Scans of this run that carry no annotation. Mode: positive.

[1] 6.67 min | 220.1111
220.1103	100
204.0791	61
202.0771	49
218.0967	25
203.0832	16
206.0934	13
207.0924	12
217.0811	11
205.0874	10
178.0747	9
167.9912	9
193.1029	9
203.1094	4
192.0944	4

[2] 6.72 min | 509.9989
429.3185	100
339.2867	43
395.4814	35
480.4739	30
173.0798	26
442.4735	24
339.9760	21
397.6655	21
425.4901	19
255.2237	18
407.3054	18
424.4767	18
307.1896	18
458.2285	18

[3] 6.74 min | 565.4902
294.2383	100
441.6913	18
404.4172	17
295.2433	17
412.2017	13
436.9562	13
563.3235	11
315.2701	11
207.0489	11
357.2200	10
248.8209	10
509.3934	10
459.2969	10
327.0012	9

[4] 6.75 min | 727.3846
727.3873	100
301.2857	5
276.0811	4
366.1388	3
589.5355	3
435.9321	3
265.2590	3
500.2831	3
549.1736	3
344.1532	3
577.0704	3
507.0055	3
289.0999	3
325.2809	3

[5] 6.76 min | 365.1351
365.1324	100
287.1887	14
284.2910	13
237.1425	11
214.2187	11
303.1983	9
285.1082	8
192.9026	8
311.1873	7
328.2222	6
349.2706	6
221.0480	6
324.2110	6
285.3009	6

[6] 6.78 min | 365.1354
365.1345	100
275.0320	12
284.3035	10
330.3194	10
363.2405	10
362.1822	9
268.1407	9
199.9605	8
263.0160	8
293.1271	7
189.0097	7
216.1230	7
243.0880	6
246.1236	6

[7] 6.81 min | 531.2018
531.2036	100
495.2251	79
413.1488	25
285.1017	15
496.2289	14
267.0927	12
395.1352	7
497.2259	7
396.1495	5
477.2073	5
303.1149	4
263.1233	4
516.2353	4
415.1588	4

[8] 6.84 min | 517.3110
211.1318	100
229.1431	67
339.1743	25
193.1206	24
421.2598	17
212.1456	17
397.1835	16
238.1616	14
287.1326	14
175.0908	13
468.7901	13
289.1230	13
175.0706	12
216.0935	12

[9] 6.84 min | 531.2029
531.2017	100
495.2251	91
413.1486	28
285.1034	22
496.2338	13
303.1165	12
451.3282	6
304.1105	4
428.2241	4
451.2273	4
365.1395	3
403.1959	3
216.1352	3
356.1069	2

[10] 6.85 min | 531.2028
495.2243	100
531.2015	94
496.2240	38
284.1314	12
413.2094	12
303.1113	10
285.0995	10
207.1402	9
512.7803	9
177.1102	9
369.2346	9
421.2556	9
271.1195	8
304.1165	8

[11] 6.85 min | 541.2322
541.2355	100
479.2610	71
495.2187	33
303.1065	23
513.2271	16
285.1850	16
385.1810	15
312.1833	15
480.2917	14
425.7321	14
194.1097	13
481.2671	11
480.3669	11
374.9743	10

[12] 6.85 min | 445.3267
317.0772	100
345.2283	22
234.9992	21
319.0709	21
345.0770	17
366.2461	17
427.3158	16
171.0719	14
191.9881	14
346.2387	13
245.1545	13
412.1141	13
179.9865	12
296.2556	12

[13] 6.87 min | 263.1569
263.1548	100
207.0964	88
208.1012	20
209.0900	16
256.2603	10
234.1789	8
210.0874	8
223.1474	8
223.0397	6
205.0844	6
199.0701	3

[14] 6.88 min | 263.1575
263.1564	100
207.0902	70
261.1306	16
206.0874	12
205.0989	12
187.1444	9
177.0435	7
208.1007	7
185.0429	5

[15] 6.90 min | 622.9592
322.9740	100
323.9731	24
321.1826	17
602.7036	9
405.2295	8
323.0712	8
321.0442	8
461.1739	8
438.1396	7
398.7076	7
213.0517	7
327.3335	7
291.0243	6
327.2404	6

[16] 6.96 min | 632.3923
335.1242	100
337.0996	30
320.2512	26
336.1293	24
338.1098	17
333.2375	10
337.2352	10
332.2196	9
249.1907	9
229.1055	8
570.1647	8
304.1888	8
333.1987	8
336.2317	7

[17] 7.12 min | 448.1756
404.1844	100
448.1714	24
405.1899	13
232.0390	8
406.1792	7
335.1243	5
254.1205	5
180.0712	5
212.0566	4
339.1577	4
232.1441	4
324.2210	4
345.2112	4
211.0524	4

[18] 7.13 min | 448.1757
404.1872	100
448.1744	28
405.1843	16
369.2969	7
212.0626	4
406.1938	4
217.0296	4
179.0109	3
354.3277	3
210.0604	3
221.1095	3
307.2251	3
194.9731	3
384.2148	3

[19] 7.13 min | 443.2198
382.2047	100
228.0680	67
210.0569	56
184.0392	27
383.2042	21
331.1317	19
198.0588	16
175.0146	13
312.1290	12
387.0626	10
213.0657	9
282.2750	8
377.1313	8
231.0770	8

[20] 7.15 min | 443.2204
382.2009	100
272.0599	52
210.0545	51
228.0692	46
184.0435	32
383.2025	28
331.1269	27
273.0564	21
254.1734	15
321.1426	14
334.0984	13
256.0783	13
181.9754	12
307.1530	12

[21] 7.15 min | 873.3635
448.1752	100
404.1847	23
449.1775	19
450.1729	6
405.1872	5
406.1801	2

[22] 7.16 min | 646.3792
401.2181	100
629.3459	46
255.1595	41
630.3525	21
211.1303	15
173.0826	15
229.1433	14
402.2155	12
483.2995	12
529.2557	11
383.2054	11
439.2584	10
273.1656	9
589.3076	8

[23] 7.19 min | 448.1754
448.1753	100
404.1849	56
405.1884	17
406.1863	6
232.0382	6
393.2011	3
404.1352	2
407.1757	2
259.1212	2
385.2348	2
411.2083	2
219.0664	2
246.0109	2
186.1407	2

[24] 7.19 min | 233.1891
217.1567	100
233.1882	86
201.1252	36
218.1601	18
216.1345	13
183.1158	11
174.1293	11
216.0888	11
204.1233	10
189.1218	9
184.1301	9
225.0599	8
217.0964	8
202.1244	7

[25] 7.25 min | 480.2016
404.1814	100
229.0667	60
228.0693	55
215.1475	50
477.2967	50
232.0336	48
231.0873	46
221.0141	45
480.2022	41
343.1034	38
359.2511	38
462.4438	38
463.3263	38
341.1968	36

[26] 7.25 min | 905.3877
480.2008	100
448.1789	52
404.1840	48
325.2720	30
481.2046	15
449.1762	14
326.2798	8
405.1898	8
471.2251	5
406.1754	5
327.2749	4
450.1636	4
477.3303	4
481.2672	4

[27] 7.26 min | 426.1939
272.0573	100
211.0620	29
210.0533	25
382.2031	23
316.2446	18
185.0428	16
368.2027	14
395.1913	12
393.2003	11
184.0446	10
366.2492	10
177.1289	10
198.0590	10
347.2138	10

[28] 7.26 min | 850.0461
808.0016	100
751.5158	17
809.0017	14
299.2605	9
427.2046	7
448.1736	7
752.5250	5
420.2854	4
423.2343	4
404.1792	4
300.2608	4
311.0878	3
450.1794	3
501.1881	3

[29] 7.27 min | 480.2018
404.1870	100
405.1818	58
348.2430	56
202.0730	51
424.2214	49
353.2562	48
191.9942	46
182.0818	46
337.2135	45
352.8008	45
402.7945	44
339.1559	43
384.1543	41
421.1970	39

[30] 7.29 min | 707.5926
564.5087	100
563.5062	91
411.3199	90
429.3354	78
707.5953	49
393.3131	41
394.3049	37
375.2986	34
448.1754	27
704.5670	21
395.3050	21
622.5114	17
545.9603	17
582.3315	16

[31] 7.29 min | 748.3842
448.1763	100
449.1770	25
404.1839	12
450.1712	8
603.5391	3
307.2653	3
451.1758	3
322.2366	2
604.5264	2
340.2975	2
743.4384	2
369.2971	1
575.5052	1
685.1488	1

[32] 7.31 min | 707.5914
411.3194	100
563.4985	90
429.3296	66
707.5856	63
375.2961	38
564.5012	35
217.1213	34
412.3303	32
393.3110	26
430.3380	19
365.3156	16
394.3141	16
397.2966	16
294.2732	15

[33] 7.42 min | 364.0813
236.1990	100
286.0329	99
364.0831	78
260.0161	74
283.2594	29
237.2064	23
176.0658	22
261.0227	20
218.1893	19
341.1216	18
284.2644	17
168.9818	16
341.3395	16
228.0904	16

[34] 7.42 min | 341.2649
341.2635	100
325.2135	21
339.2151	13
339.2685	11
191.1454	10
297.3248	9
235.1324	8
327.2168	8
285.1031	7
265.1568	6
321.0080	5

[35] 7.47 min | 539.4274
340.3199	100
283.2619	38
281.2079	33
341.3247	28
284.2676	9
458.3493	8
366.3340	7
457.3557	6
300.2896	6
439.0344	3
283.3220	3
281.1702	3
422.4030	3
367.3509	3

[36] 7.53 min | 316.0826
260.0184	100
316.0834	28
261.0208	25
297.1700	10
279.1662	10
227.0421	8
260.0616	8
262.0207	7
179.9920	7
166.9826	6
213.1025	6
268.0697	6
165.9799	5
185.1359	5

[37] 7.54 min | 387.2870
324.3269	100
325.3217	31
315.1872	20
193.1058	19
354.1575	19
338.2798	16
287.1641	16
191.8036	15
325.2193	15
368.3294	13
219.1313	13
301.1382	13
225.0419	12
321.0855	12

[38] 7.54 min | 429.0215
262.0352	100
263.0378	16
167.9926	12
264.0312	6
234.0449	3
168.9957	3
166.9801	2
235.0466	2
280.1700	2
329.1504	2
168.0385	2
245.1061	1
401.3223	1
356.1274	1

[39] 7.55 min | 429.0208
262.0343	100
263.0368	17
167.9924	10
234.0413	9
264.0302	8
168.9999	2
169.9939	1
201.0607	1
306.1851	1
426.4066	1

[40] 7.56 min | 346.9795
179.9943	100
181.9845	16
180.9911	14
213.1611	14
231.1182	12
229.1546	12
213.8452	12
171.0944	12
195.8841	11
216.0927	10
320.1723	10
284.2503	8
230.1601	8
259.1267	8

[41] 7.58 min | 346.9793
179.9933	100
180.9968	15
327.1888	8
266.2136	6
240.9939	6
278.1725	5
220.1873	5
233.1342	5
219.1722	5
316.1100	5
257.2340	4
201.1614	4
345.1760	4
297.2563	3

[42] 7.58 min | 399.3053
399.3075	100
239.0961	12
383.2017	12
377.2000	12
193.1181	11
295.0805	11
194.1947	11
359.1855	11
341.1989	10
375.1583	10
193.0453	10
224.0641	10
295.1021	9
357.1335	9

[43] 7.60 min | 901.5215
325.2723	100
326.2805	14
575.5065	11
551.1377	7
251.2298	6
381.2990	5
462.2994	5
527.9243	5
288.7771	5
211.0302	5
675.7637	5
211.1513	5
441.2285	5
615.2264	4

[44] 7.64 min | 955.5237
955.5206	100
243.0983	10
779.0671	10
404.9639	10
614.5386	10
851.3915	10
862.4576	9
592.5137	9
389.2126	8
687.5506	8
951.6491	8
459.2768	8
659.3108	8
651.3484	8

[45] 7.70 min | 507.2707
507.2701	100
427.3369	16
425.9796	13
249.1120	10
428.3416	10
259.0073	5
359.1827	5
505.3396	5
207.0943	3
368.9634	3
360.1772	3
263.0834	3
504.3274	3
212.1527	3

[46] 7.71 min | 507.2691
507.2719	100
427.3358	55
425.9853	26
249.1124	14
504.3245	7
186.0898	7
186.0695	6
273.1033	6
423.0688	6
391.1573	6
494.2130	6
428.3433	5
195.1193	5
312.9636	5

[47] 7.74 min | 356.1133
356.1141	100
300.0511	58
322.1236	28
189.1269	26
266.0629	26
301.0514	13
297.1198	10
323.1267	9
208.0881	7
190.1328	7
239.0387	4
240.0557	4
298.1234	4
175.1133	4

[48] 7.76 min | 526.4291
215.1264	100
523.2818	93
235.1189	85
475.2374	64
205.1280	63
211.1211	63
199.9644	60
361.7086	58
482.3194	55
189.0462	54
369.1591	49
275.1059	48
386.7028	47
327.2413	45

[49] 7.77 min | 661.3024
661.3019	100
455.1334	12
605.2398	8
351.3015	6
369.3123	5
563.5117	5
352.2885	3
311.2915	3
564.4998	2
395.2199	2
626.3932	2
371.6925	2
377.1670	2
377.1967	2

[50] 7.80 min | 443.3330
443.3316	100
328.1782	16
327.1730	10
249.1265	6
250.1246	4
275.2201	3
247.1134	3
341.3164	3
383.2791	3
406.2336	3
174.1287	3
254.0517	3
360.1904	2
220.0880	2

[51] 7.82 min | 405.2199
327.1761	100
249.1247	81
328.1786	27
250.1290	14
181.0632	7
206.1051	6
327.3039	5
344.1323	5
403.2230	5
193.1010	4
220.8594	4
166.9843	4
192.0498	4
223.1125	4

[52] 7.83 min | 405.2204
327.1761	100
249.1274	95
328.1736	16
366.4060	13
345.2107	13
386.1248	11
250.1271	11
329.1813	10
171.0747	9
227.1795	8
257.2094	8
179.0813	8
216.0913	7
221.0984	7

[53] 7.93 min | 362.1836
362.1811	100
303.1100	60
285.1022	27
248.1175	22
299.1616	22
312.1384	20
298.1614	17
321.1444	16
207.0749	13
331.0715	13
257.1206	13
184.0877	12
267.0895	10
360.3727	10

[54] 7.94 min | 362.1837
362.1854	100
298.1588	77
285.1011	76
248.1151	58
303.1087	54
312.1360	50
257.1265	47
207.0749	28
268.1007	17
331.0783	17
269.3102	15
193.0979	14
258.1345	13
286.1010	13

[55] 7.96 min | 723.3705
723.3711	100
311.2940	55
312.2970	17
578.5202	13
579.5259	8
551.4993	7
233.7826	6
549.4921	6
577.5145	6
421.2375	6
594.3610	5
233.2357	5
317.1553	5
514.2868	5

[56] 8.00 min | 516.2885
434.2094	100
516.2859	41
435.2227	26
330.1423	10
329.1433	6
409.2253	6
433.9808	5
242.1557	5
292.2253	5
263.1308	5
422.1352	5
192.0999	5
315.2753	4
191.1381	4

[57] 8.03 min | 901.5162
401.2164	100
445.2438	52
325.2721	49
255.1590	46
211.1333	46
901.5168	39
229.1429	37
629.3494	27
483.2950	26
402.2209	24
457.2842	21
439.2724	17
326.2787	17
217.1058	15

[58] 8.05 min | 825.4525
229.1427	100
211.1328	82
479.2191	31
457.2810	28
307.2630	24
707.4022	23
361.1166	22
311.2935	20
250.1452	20
415.2408	20
353.1472	18
269.0910	17
339.1926	17
821.8623	16

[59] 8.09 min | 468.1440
364.0805	100
468.1445	70
368.3516	53
311.2928	35
287.1446	23
365.0862	18
369.3576	10
366.0772	9
390.0943	8
260.0190	7
328.3214	7
286.0319	6
221.0928	6
312.2993	6

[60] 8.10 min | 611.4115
611.4116	100
283.2664	7
405.7348	3
308.2587	3
571.3690	3
305.2498	3
315.1699	3
482.2652	3
309.2731	2
310.2735	2
233.1718	2
239.2261	2
287.2350	2
311.3026	2

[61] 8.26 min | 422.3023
422.3025	100
404.2889	64
282.2871	13
383.2646	10
405.2980	9
209.1336	8
327.1699	8
197.1350	7
278.1192	7
251.1470	7
420.3356	7
318.1676	7
256.0828	6
221.0365	6

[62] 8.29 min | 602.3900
585.3645	100
413.2156	73
239.1416	30
586.3705	26
364.0794	16
414.2192	13
599.8566	13
357.1947	12
185.0814	11
245.1443	10
435.2269	10
431.2266	10
462.7940	9
404.1194	9

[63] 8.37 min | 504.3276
504.3303	100
444.3084	63
392.2032	36
332.1808	30
255.1399	20
236.1268	16
249.1142	16
445.3052	15
388.2421	14
254.1358	13
208.1365	9
237.1307	9
206.1134	8
164.0637	8

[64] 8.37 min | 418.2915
418.2904	100
306.1706	43
364.0824	39
316.0832	28
260.0193	15
305.1537	14
197.0829	14
286.0312	13
173.0946	12
175.1138	11
309.1640	11
272.2073	10
191.1245	9
240.1478	9

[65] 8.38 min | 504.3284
504.3251	100
444.3071	54
392.2005	35
332.1808	24
254.1354	16
236.1279	15
255.1461	9
445.3213	8
305.1730	6
311.2975	6
190.1238	6
197.1428	6
331.1817	5
206.1134	5

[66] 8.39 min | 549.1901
395.0534	100
228.0683	88
184.0421	26
377.0444	23
229.0639	23
167.9936	18
396.0527	17
446.2588	15
206.0089	11
547.3120	10
265.1412	9
397.0619	9
416.2904	9
392.2149	8

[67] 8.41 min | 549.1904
395.0554	100
228.0654	45
377.0418	33
167.9959	25
229.0764	24
184.0365	23
396.0612	23
224.0187	19
397.0471	19
453.9551	18
437.2078	17
398.0533	13
259.1783	13
312.1931	11

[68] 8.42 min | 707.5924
707.5936	100
411.3196	92
429.3308	70
563.5007	64
375.2985	56
564.5059	38
393.3114	27
430.3348	22
412.3300	21
376.2955	18
394.2974	17
705.4453	16
690.5685	14
395.2980	13

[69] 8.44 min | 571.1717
569.5292	100
571.1710	90
399.0263	30
404.1876	29
331.2162	16
313.2009	13
377.0390	13
405.1924	13
313.2993	9
333.2473	7
334.2513	5
295.1879	5
406.1930	5
279.2227	5

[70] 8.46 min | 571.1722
571.1715	100
569.5354	56
404.1902	51
331.2137	24
399.0275	23
313.2077	17
377.0402	14
405.1866	8
551.5236	8
244.0105	7
400.0342	7
311.2943	6
317.2489	6
331.3004	6

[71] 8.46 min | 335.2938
167.9914	100
230.9332	78
224.1485	64
322.2121	64
256.2611	61
201.1660	60
255.2416	58
195.1330	58
217.1990	48
313.2055	47
289.1405	45
251.1629	42
188.1485	42
280.2300	42

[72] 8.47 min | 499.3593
499.3586	100
335.2188	14
343.2007	4
284.2616	2
497.4609	2
344.2034	2
330.1669	2
223.0939	2
265.1600	2
177.1568	1
208.1283	1
388.2320	1
253.1112	1
352.3196	1

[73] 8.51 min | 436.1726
358.1238	100
436.1725	94
332.1086	74
359.1281	26
333.1127	24
254.0656	23
223.1118	20
360.1245	16
224.1111	13
301.1676	11
280.1388	11
183.1126	10
263.1555	9
197.0906	8

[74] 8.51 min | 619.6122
310.3093	100
228.2302	31
311.3152	17
229.2321	7
287.1926	4
617.4955	3
557.3341	3
367.2943	3
200.1818	3
617.4489	2
356.2655	2
447.1551	2
397.1353	2
271.2477	2

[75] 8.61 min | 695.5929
695.5898	100
399.3221	76
309.2748	65
417.3319	44
270.2437	40
363.2988	40
411.3274	39
382.3001	38
381.3290	37
334.1596	32
551.5219	30
397.3380	29
289.1552	27
412.3563	27

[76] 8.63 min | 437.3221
437.3273	100
375.2853	18
188.0341	15
190.1367	13
339.2923	13
261.0691	13
349.2658	12
351.0916	11
382.3268	10
435.3259	10
435.2386	9
358.1207	9
366.1852	9
338.2585	8

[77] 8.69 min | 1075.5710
1075.5730	100
523.4695	4
333.3035	3
1073.4362	2
211.1268	2
524.4893	2
795.3292	2
717.4707	2
203.0677	2
563.5032	2
642.1328	2
646.4336	2
676.5687	2
269.0901	2

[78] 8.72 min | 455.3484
455.3489	100
233.1952	63
270.8540	18
234.1878	14
437.3373	14
245.2253	13
235.2409	13
240.1183	12
178.1171	12
221.1715	11
438.3452	11
233.2552	10
362.3670	9
453.4264	9

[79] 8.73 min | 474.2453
474.2456	100
191.1418	87
418.1863	61
419.1886	20
225.1263	15
192.1432	11
420.1830	10
268.0755	7
224.1279	6
324.1420	6
347.1320	6
173.1269	5
185.1217	5
249.1270	5

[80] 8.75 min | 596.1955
596.1968	100
191.1429	63
446.0908	53
540.1303	33
383.2212	16
447.0925	9
542.1274	8
541.1371	7
298.3099	7
406.0638	7
338.2281	6
281.1495	6
285.0565	6
390.0242	6

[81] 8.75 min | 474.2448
191.1417	100
474.2471	96
418.1826	85
419.1902	22
173.1292	14
225.1279	12
324.1490	12
268.0799	9
174.1370	7
284.1179	6
420.1872	6
196.0869	6
281.1841	6
307.1086	5

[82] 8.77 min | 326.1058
199.9667	100
242.2469	66
243.2558	16
200.9638	15
201.9613	11
165.9776	7
200.0232	5
242.2799	5
256.2554	5
207.1156	4
324.3369	3
167.9771	3
166.9827	3
324.1865	3

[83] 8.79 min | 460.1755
237.1268	100
356.1146	24
209.1326	18
293.1911	17
238.1272	16
460.1762	9
357.1179	9
279.1718	7
382.1298	5
222.0996	4
404.1180	3
294.2010	3
215.1409	3
300.0447	3

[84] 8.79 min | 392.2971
195.1203	100
293.1979	87
197.1160	22
211.1143	21
196.1230	19
392.2951	15
237.1671	13
303.1575	12
113.9525	11
283.2631	11
314.1668	10
265.1923	10
209.1328	10
250.1764	10

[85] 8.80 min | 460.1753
237.1270	100
356.1141	53
293.1884	33
209.1323	24
238.1296	18
294.1980	10
357.1110	10
222.0999	9
207.0840	6
404.1071	4
223.1121	4
300.0409	4
211.1396	3
406.1099	3

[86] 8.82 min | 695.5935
384.3215	100
695.5905	65
399.3181	42
417.3330	39
378.3158	30
692.4647	22
385.3299	19
411.3182	19
692.5924	18
411.3504	16
413.3373	15
395.3296	15
678.5718	15
337.1236	15

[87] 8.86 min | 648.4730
590.4001	100
369.3088	81
646.4277	59
568.4255	58
351.2984	53
367.2690	48
569.4175	41
591.4196	37
633.5554	34
534.2960	31
564.8286	28
533.2838	26
568.2343	25
627.6651	23

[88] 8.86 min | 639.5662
637.3033	100
211.0961	56
637.3860	31
449.1494	27
581.2377	24
351.3029	24
365.3187	19
333.2894	19
352.2883	15
215.1416	11
385.3079	11
337.0255	11
465.2468	10
366.3058	10

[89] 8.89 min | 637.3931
211.0975	100
637.3880	90
271.1172	49
351.3021	48
369.3055	33
581.2299	29
635.3660	27
383.3245	25
365.3130	24
525.2609	21
635.4069	21
212.1014	20
313.2682	20
223.1447	18

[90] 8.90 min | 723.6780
362.3422	100
579.5193	24
363.3466	23
549.4890	18
561.4827	17
550.4859	12
562.4930	12
237.1124	11
246.0951	10
585.4924	9
721.4710	9
663.3943	9
475.2904	9
505.2729	8

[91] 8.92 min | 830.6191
311.2939	100
312.2990	37
813.4943	13
413.2281	10
641.3411	10
642.3445	10
313.2984	9
565.5106	7
814.5023	7
820.6149	7
178.1143	7
827.5149	6
574.2765	6
309.2812	6

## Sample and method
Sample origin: Trachymyrmex septentrionalis fungus garden
MS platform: maXis
Material: fungus garden
Extract: dichloromethane/methanol
Method: C18 reversed phase, ESI, maXis Q-TOF
Dataset: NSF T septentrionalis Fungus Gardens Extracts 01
